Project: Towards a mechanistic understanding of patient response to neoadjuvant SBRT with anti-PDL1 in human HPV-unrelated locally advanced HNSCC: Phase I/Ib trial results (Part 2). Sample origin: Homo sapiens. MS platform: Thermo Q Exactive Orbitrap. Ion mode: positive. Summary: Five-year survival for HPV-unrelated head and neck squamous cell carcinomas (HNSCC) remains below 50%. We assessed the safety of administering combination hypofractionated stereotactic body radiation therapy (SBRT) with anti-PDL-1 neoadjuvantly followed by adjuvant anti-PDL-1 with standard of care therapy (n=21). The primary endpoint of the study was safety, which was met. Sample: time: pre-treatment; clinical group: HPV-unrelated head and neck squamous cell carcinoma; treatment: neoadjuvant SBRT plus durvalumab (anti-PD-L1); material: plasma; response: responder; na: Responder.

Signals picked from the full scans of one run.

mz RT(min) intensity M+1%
114.518 4.12 4.0e4 -
278.897 4.13 4.8e4 -
181.033 4.14 6.2e4 -
222.080 4.14 3.5e4 -
166.476 4.14 5.7e4 -
128.971 4.14 4.5e4 -
163.998 4.15 1.4e5 -
277.965 4.15 7.1e4 -
180.034 4.15 6.7e4 -
205.045 4.15 1.8e5 -
204.967 4.15 9.5e4 -
99.514 4.15 7.2e4 -
156.981 4.15 6.7e4 -
173.078 4.15 4.5e4 -
209.003 4.15 4.2e4 -
206.988 4.15 3.2e4 -
162.002 4.16 1.8e5 -
214.003 4.16 1.3e5 -
121.971 4.16 8.4e4 -
333.914 4.16 4.8e4 -
223.080 4.16 4.5e4 -
91.506 4.17 2.5e5 -
180.964 4.17 7.0e4 -
137.037 4.17 5.8e4 -
303.058 4.17 4.2e4 -
132.035 4.18 2.1e5 -
114.558 4.18 5.4e4 -
322.883 4.18 4.8e4 -
199.180 4.18 3.2e4 -
189.959 4.18 3.2e5 -
98.984 4.18 1.5e5 -
159.965 4.18 1.2e5 -
631.803 4.18 1.1e5 -
322.948 4.18 4.3e4 -
275.888 4.18 3.3e4 -
240.987 4.19 4.6e4 -
221.994 4.19 4.0e4 -
245.034 4.19 3.2e4 -
230.982 4.19 9.3e4 -
172.152 4.19 5.4e4 -
